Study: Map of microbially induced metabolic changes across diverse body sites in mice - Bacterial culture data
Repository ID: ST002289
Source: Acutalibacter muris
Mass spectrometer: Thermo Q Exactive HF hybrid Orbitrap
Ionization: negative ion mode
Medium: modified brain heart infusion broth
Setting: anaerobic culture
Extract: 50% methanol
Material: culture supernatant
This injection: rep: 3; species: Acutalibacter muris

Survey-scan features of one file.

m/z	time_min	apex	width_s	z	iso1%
450.244	5.81	1.1e4	3	-	-
269.149	5.81	1.1e4	5	-	-
425.239	5.82	6.5e4	5	1	24
369.176	5.82	3.6e4	4	-	-
468.244	5.82	1.4e4	8	-	-
438.111	5.83	2.9e4	6	-	-
359.084	5.83	2.7e4	4	-	-
401.095	5.83	2.1e4	4	-	-
375.139	5.83	1.6e4	7	-	-
426.234	5.83	1.2e4	7	-	-
87.024	5.84	5.9e4	9	-	-
217.082	5.84	5.3e4	6	-	-
328.186	5.84	3.1e4	5	-	-
376.150	5.84	2.6e4	4	-	-
230.943	5.84	1.8e4	30	-	-
165.891	5.84	1.5e4	20	-	-
137.986	5.84	1.5e4	6	-	-
158.045	5.84	1.3e4	7	-	-
133.015	5.86	1.8e4	4	-	-
227.959	5.86	1.8e4	30	-	-
238.057	5.86	1.6e4	4	-	-
260.039	5.86	1.5e4	4	-	-
295.971	5.86	1.2e4	4	-	-
392.142	5.86	1.2e4	5	-	-
480.158	5.86	1.1e4	4	-	-
270.108	5.87	1.1e5	5	1	12
235.887	5.87	3.8e4	9	-	-
189.051	5.87	3.5e4	4	-	-
218.028	5.87	3.0e4	4	-	-
316.096	5.87	1.8e4	4	-	-
146.045	5.87	1.8e4	7	-	-
227.078	5.87	1.7e4	6	-	-
224.906	5.87	1.6e4	24	-	-
404.144	5.87	1.3e4	4	-	-
151.038	5.87	1.1e4	3	-	-
261.127	5.88	7.6e4	4	1	7
144.959	5.88	5.5e4	33	-	-
186.933	5.88	4.0e4	29	-	-
214.877	5.88	3.4e4	10	-	-
264.919	5.88	3.2e4	19	-	-
438.147	5.88	2.6e4	4	-	-
189.931	5.88	2.4e4	30	-	-
187.072	5.88	2.0e4	6	-	-
376.222	5.88	2.0e4	4	-	-
396.137	5.88	1.6e4	5	-	-
364.126	5.88	1.5e4	4	-	-
178.050	5.88	1.5e4	86	-	-
257.113	5.89	8.7e4	6	1	11
222.909	5.89	5.0e4	22	-	-
329.109	5.89	2.4e4	5	-	-
316.165	5.89	2.2e4	4	-	-
350.132	5.89	1.4e4	5	-	-
126.880	5.89	1.4e4	15	-	-
360.122	5.89	1.4e4	4	-	-
375.210	5.89	1.1e4	23	-	-
86.993	5.90	7.0e4	9	-	-
212.880	5.90	5.1e4	15	-	-
403.160	5.90	1.3e4	4	-	-
193.876	5.90	1.2e4	24	-	-
356.145	5.93	6.2e4	4	-	-
136.861	5.93	2.8e4	36	-	-
245.915	5.93	1.8e4	20	-	-
170.870	5.93	1.8e4	15	-	-
178.920	5.93	1.8e4	21	-	-
172.867	5.93	1.2e4	22	-	-
237.884	5.93	1.1e4	18	-	-
192.928	5.94	8.7e4	23	-	-
300.925	5.94	5.6e4	22	1	8
87.023	5.94	4.4e4	4	-	-
374.207	5.94	4.1e4	26	-	-
287.926	5.94	1.8e4	11	-	-
145.941	5.94	1.5e4	26	-	-
138.859	5.94	1.5e4	34	-	-
136.862	5.95	9.4e4	35	-	-
188.948	5.95	5.4e4	29	-	-
98.972	5.95	2.4e4	38	-	-
439.218	5.95	1.8e4	5	-	-
368.912	5.95	1.7e4	22	-	-
634.268	5.95	1.6e4	4	-	-
378.867	5.95	1.1e4	17	-	-
337.150	5.96	1.0e5	5	1	14
295.140	5.96	8.5e4	4	1	12
471.259	5.96	8.2e4	5	1	26
334.151	5.96	2.4e4	7	1	21
215.066	5.96	2.3e4	6	-	-
347.032	5.96	1.3e4	6	-	-
269.130	5.96	1.2e4	4	-	-
86.993	5.97	3.6e4	5	-	-
430.028	5.97	3.0e4	24	-	-
285.111	5.97	1.4e4	5	-	-
482.260	5.97	1.2e4	4	-	-
129.019	5.99	5.6e4	3	-	-
516.181	5.99	2.9e4	7	1	23
185.949	5.99	2.2e4	16	-	-
243.097	5.99	1.7e4	7	-	-
342.129	5.99	1.3e4	4	-	-
228.062	6.00	4.9e4	5	-	-
173.008	6.00	3.6e4	6	-	-
314.134	6.00	3.2e4	4	-	-
85.029	6.00	2.0e4	4	-	-
240.910	6.00	1.8e4	22	-	-
362.134	6.00	1.7e4	4	-	-
194.990	6.00	1.1e4	4	-	-
242.077	6.01	7.6e4	6	1	10
288.082	6.01	4.1e4	6	1	11
463.179	6.01	2.8e4	4	-	-
338.857	6.01	1.1e4	30	-	-
327.129	6.02	8.4e4	4	1	13
144.943	6.02	6.0e4	25	-	-
180.899	6.02	5.8e4	24	-	-
229.118	6.02	4.4e4	6	-	-
331.103	6.02	4.2e4	39	1	21
336.857	6.02	3.7e4	17	-	-
136.909	6.02	2.8e4	20	-	-
182.896	6.02	1.9e4	18	-	-
465.158	6.02	1.7e4	4	-	-
186.113	6.03	1.6e4	9	-	-
345.142	6.03	1.3e4	4	-	-
331.107	6.05	8.2e4	73	1	11
235.925	6.05	6.0e4	34	-	-
104.035	6.05	1.9e4	7	-	-
360.122	6.05	1.4e4	4	-	-
404.144	6.05	1.3e4	4	-	-
493.262	6.05	1.1e4	4	-	-
387.285	6.06	1.2e4	4	-	-
355.161	6.07	3.3e4	6	1	16
553.121	6.07	2.5e4	5	-	-
559.140	6.08	1.3e4	5	-	-
454.194	6.08	1.3e4	4	-	-
491.153	6.10	4.6e4	6	1	22
360.195	6.10	3.0e4	6	1	16
543.166	6.10	2.1e4	5	1	25
337.137	6.10	1.8e4	4	-	-
295.126	6.11	1.0e5	4	1	11
340.222	6.11	9.1e4	14	1	18
170.969	6.11	6.2e4	15	-	-
256.081	6.11	3.2e4	12	-	-
311.100	6.11	2.9e4	4	-	-
378.126	6.11	2.6e4	6	-	-
123.911	6.11	1.9e4	7	-	-
327.063	6.11	1.9e4	4	-	-
253.082	6.11	1.4e4	12	-	-
468.244	6.11	1.4e4	4	-	-
259.129	6.11	1.4e4	12	-	-
399.187	6.11	1.4e4	5	-	-
100.953	6.11	1.2e4	26	-	-
394.100	6.11	1.1e4	4	-	-
369.176	6.12	4.4e4	4	1	17
147.941	6.12	1.9e4	26	-	-
362.134	6.13	1.4e4	4	-	-
388.117	6.14	2.6e4	5	-	-
302.150	6.14	2.5e4	4	-	-
98.906	6.14	1.4e4	19	-	-
503.285	6.16	1.1e5	6	1	31
293.149	6.16	3.8e4	4	-	-
229.045	6.16	3.4e4	5	-	-
414.064	6.16	3.1e4	11	-	-
306.093	6.16	2.2e4	10	-	-
274.889	6.16	1.8e4	11	-	-
571.272	6.16	1.4e4	4	-	-
118.930	6.16	1.1e4	18	-	-
172.985	6.16	1.1e4	11	-	-
188.932	6.17	9.3e4	29	-	-
342.875	6.17	5.3e4	32	-	-
191.928	6.17	3.4e4	26	-	-
295.111	6.17	2.7e4	4	-	-
436.899	6.17	1.4e4	13	-	-
426.836	6.17	1.3e4	12	-	-
238.956	6.17	1.2e4	19	-	-
314.207	6.18	5.6e4	6	1	17
459.153	6.18	5.4e4	4	1	22
247.111	6.18	4.4e4	4	-	-
150.055	6.18	3.8e4	13	-	-
394.171	6.18	2.1e4	4	-	-
391.172	6.18	1.8e4	3	-	-
314.134	6.18	1.8e4	7	-	-
384.212	6.18	1.4e4	4	-	-
408.210	6.18	1.3e4	10	-	-
283.126	6.19	8.6e4	4	1	13
352.161	6.19	1.9e4	4	-	-
481.135	6.19	1.5e4	3	-	-
84.990	6.20	7.9e4	8	-	-
299.100	6.20	1.4e4	4	-	-
366.044	6.20	1.3e4	5	-	-
350.070	6.21	7.2e4	5	1	12
351.113	6.21	1.8e4	5	-	-
112.963	6.23	7.9e4	4	-	-
329.114	6.23	5.8e4	4	1	13
253.043	6.23	5.2e4	5	1	10
449.148	6.23	3.2e4	3	-	-
418.057	6.23	3.0e4	5	-	-
363.113	6.23	2.3e4	5	-	-
396.137	6.23	2.2e4	4	1	20
397.101	6.23	1.5e4	3	-	-
486.044	6.23	1.5e4	5	-	-
350.132	6.23	1.4e4	4	-	-
358.179	6.23	1.2e4	17	-	-
464.124	6.23	1.1e4	3	-	-
113.007	6.24	8.1e4	3	-	-
306.943	6.24	4.1e4	22	-	-
283.119	6.24	4.0e4	4	1	15
267.091	6.24	3.2e4	4	-	-
260.915	6.24	2.2e4	37	-	-
273.071	6.24	1.7e4	7	-	-
321.030	6.24	1.4e4	5	-	-
123.911	6.25	3.6e4	8	-	-
299.918	6.25	2.6e4	30	-	-
293.149	6.26	6.6e4	4	1	10
361.136	6.27	1.9e4	5	-	-
263.139	6.28	1.1e5	4	1	16
113.008	6.28	1.1e5	2	-	-
84.990	6.28	9.7e4	25	-	-
121.913	6.28	9.7e4	13	-	-
222.983	6.28	8.0e4	24	1	7
112.995	6.28	1.9e4	5	-	-
634.322	6.28	1.7e4	7	1	50
295.111	6.28	1.7e4	4	-	-
165.902	6.28	1.3e4	13	-	-
543.166	6.28	1.3e4	6	-	-
243.061	6.28	1.1e4	5	-	-
410.863	6.29	1.0e5	29	-	-
123.911	6.29	3.9e4	4	-	-
374.931	6.29	3.9e4	21	-	-
331.126	6.29	3.7e4	4	-	-
129.975	6.29	3.0e4	30	-	-
151.996	6.29	3.0e4	30	-	-
112.975	6.29	2.3e4	5	-	-
112.977	6.29	2.0e4	7	-	-
256.919	6.29	1.8e4	30	-	-
425.202	6.29	1.5e4	4	-	-
399.113	6.29	1.5e4	3	-	-
190.842	6.29	1.4e4	6	-	-
423.944	6.29	1.2e4	4	-	-
442.918	6.30	2.9e4	20	-	-
292.985	6.30	2.6e4	25	-	-
324.906	6.30	2.2e4	26	-	-
314.134	6.31	3.1e4	4	-	-
112.975	6.32	2.7e4	2	-	-
355.957	6.32	2.3e4	23	-	-
112.992	6.32	1.9e4	7	-	-
356.006	6.33	5.4e4	2	-	-
478.850	6.33	4.4e4	25	-	-
112.994	6.33	2.4e4	2	-	-
316.165	6.33	2.0e4	4	-	-
344.217	6.33	1.8e4	4	-	-
179.879	6.33	1.7e4	22	-	-
692.021	6.33	1.1e4	10	-	-
358.957	6.34	1.1e5	16	1	13
112.995	6.34	3.6e4	3	-	-
113.989	6.34	3.1e4	23	-	-
488.059	6.34	3.1e4	23	-	-
392.894	6.34	2.6e4	24	-	-
235.119	6.34	2.6e4	5	-	-
112.977	6.34	2.4e4	13	-	-
367.905	6.34	2.3e4	25	-	-
490.272	6.34	1.6e4	4	-	-
300.119	6.34	1.5e4	4	-	-
426.944	6.35	6.8e4	14	-	-
494.931	6.35	5.1e4	13	-	-
666.838	6.35	3.0e4	16	-	-
578.892	6.35	2.6e4	12	-	-
360.972	6.35	2.6e4	21	-	-
394.194	6.35	2.3e4	21	-	-
100.933	6.35	2.1e4	12	-	-
491.931	6.35	1.8e4	7	-	-
180.927	6.35	1.7e4	10	-	-
146.908	6.35	1.6e4	11	-	-
646.879	6.35	1.6e4	14	-	-
734.825	6.35	1.4e4	9	-	-
464.876	6.35	1.3e4	22	-	-
714.866	6.35	1.2e4	14	-	-
512.876	6.35	1.1e4	8	-	-
181.018	6.35	1.1e4	2	-	-
559.918	6.35	1.1e4	4	-	-
112.975	6.36	3.3e4	3	3	32
287.970	6.36	3.1e4	21	-	-
562.918	6.36	3.0e4	14	-	-
224.998	6.36	2.0e4	26	-	-
424.935	6.36	1.9e4	8	-	-
630.905	6.36	1.9e4	11	-	-
706.850	6.36	1.6e4	6	-	-
194.891	6.36	1.3e4	14	-	-
462.181	6.36	1.1e4	17	-	-
279.108	6.37	9.7e4	5	1	13
557.257	6.37	5.5e4	6	1	31
598.850	6.37	5.1e4	18	1	13
422.936	6.37	4.6e4	6	-	-
546.837	6.37	3.5e4	25	-	-
614.824	6.37	3.1e4	23	-	-
682.811	6.37	2.0e4	20	-	-
578.866	6.37	1.9e4	12	-	-
693.231	6.37	1.5e4	4	-	-
714.836	6.37	1.4e4	4	-	-
152.977	6.37	1.3e4	27	-	-
724.869	6.38	1.2e5	9	1	16
740.843	6.38	1.1e5	9	1	13
688.830	6.38	9.0e4	21	-	-
530.863	6.38	7.4e4	21	-	-
333.924	6.38	6.1e4	22	-	-
664.869	6.38	2.8e4	6	-	-
486.866	6.38	2.8e4	21	-	-
625.244	6.38	2.6e4	5	1	38
334.924	6.38	2.5e4	22	-	-
331.001	6.38	2.3e4	9	-	-
234.100	6.38	2.0e4	5	-	-
556.046	6.38	1.9e4	23	-	-
732.856	6.38	1.9e4	7	-	-
219.983	6.38	1.4e4	24	-	-
690.828	6.38	1.2e4	9	-	-
112.665	6.38	1.1e4	11	-	-
630.875	6.38	1.1e4	6	-	-
330.898	6.38	1.1e4	25	-	-
159.868	6.39	2.5e4	4	-	-
179.883	6.39	1.9e4	28	-	-
662.827	6.39	1.3e4	4	-	-
398.885	6.39	1.2e4	19	-	-
698.863	6.41	2.0e4	8	-	-
690.876	6.41	1.8e4	5	-	-
428.959	6.41	1.4e4	16	-	-
332.999	6.41	1.2e4	8	-	-
538.880	6.42	4.6e4	16	-	-
369.176	6.42	4.1e4	6	-	-
510.905	6.42	3.0e4	18	-	-
437.163	6.42	1.3e4	5	-	-
658.887	6.42	1.1e4	3	-	-
112.978	6.43	3.2e4	4	-	-
602.052	6.43	1.6e4	23	-	-
75.008	6.43	1.3e4	8	-	-
249.032	6.44	2.3e4	7	-	-
551.281	6.44	2.0e4	6	-	-
423.944	6.44	1.3e4	9	-	-
680.843	6.44	1.2e4	7	-	-
229.118	6.44	1.2e4	7	-	-
180.875	6.45	8.0e4	32	-	-
334.918	6.45	7.4e4	22	-	-
266.931	6.45	6.4e4	23	-	-
402.905	6.45	5.5e4	22	-	-
112.991	6.45	2.2e4	10	-	-
348.118	6.45	1.4e4	4	-	-
259.918	6.45	1.4e4	14	-	-
624.034	6.45	1.4e4	16	-	-
182.873	6.46	3.6e4	32	-	-
112.993	6.46	3.5e4	4	-	-
470.898	6.46	2.4e4	16	-	-
542.244	6.46	1.4e4	4	-	-
220.964	6.46	1.2e4	6	-	-
180.927	6.47	1.3e4	10	-	-
112.975	6.48	3.1e4	10	-	-
249.804	6.48	2.1e4	22	-	-
402.911	6.48	1.8e4	22	-	-
94.980	6.49	3.9e4	6	-	-
112.995	6.49	3.0e4	11	-	-
449.148	6.49	2.2e4	3	-	-
306.156	6.49	2.1e4	4	-	-
427.181	6.49	2.0e4	4	-	-
162.967	6.49	1.5e4	5	-	-
391.207	6.49	1.2e4	13	-	-
266.937	6.50	1.6e4	22	-	-
112.977	6.51	3.2e4	8	-	-
112.976	6.51	2.6e4	15	-	-
274.888	6.51	1.3e4	13	-	-
381.030	6.51	1.2e4	5	-	-
123.911	6.52	3.6e4	8	-	-
433.043	6.52	3.0e4	6	-	-
501.030	6.52	1.7e4	6	-	-
327.905	6.52	1.5e4	11	-	-
569.017	6.52	1.3e4	5	-	-
300.191	6.53	6.7e4	13	1	14
365.056	6.53	5.1e4	6	-	-
568.829	6.53	3.8e4	18	-	-
112.993	6.53	3.1e4	7	-	-
636.816	6.53	2.8e4	18	-	-
350.892	6.53	2.7e4	23	-	-
704.804	6.53	2.5e4	18	-	-
368.178	6.53	2.2e4	10	-	-
185.056	6.53	1.8e4	6	-	-
282.905	6.53	1.5e4	14	-	-
251.802	6.53	1.4e4	16	-	-
319.051	6.53	1.4e4	6	-	-
190.842	6.53	1.4e4	10	-	-
449.017	6.53	1.3e4	5	-	-
517.004	6.53	1.3e4	4	-	-
399.090	6.53	1.3e4	8	-	-
313.043	6.53	1.2e4	5	-	-
113.008	6.54	5.7e4	4	1	8
279.134	6.54	4.3e4	4	1	19
420.072	6.54	3.8e4	25	-	-
500.842	6.54	3.1e4	15	-	-
327.133	6.54	2.0e4	6	-	-
347.121	6.54	1.6e4	4	-	-
621.846	6.54	1.5e4	20	1	29
466.077	6.55	6.2e4	26	1	15
265.936	6.55	3.8e4	23	-	-
482.051	6.55	2.1e4	13	-	-
625.333	6.55	1.9e4	11	-	-
630.798	6.55	1.4e4	7	-	-
234.831	6.55	1.1e4	11	-	-
179.055	6.56	5.2e4	7	-	-
432.855	6.56	3.2e4	12	-	-
248.887	6.56	1.4e4	4	-	-
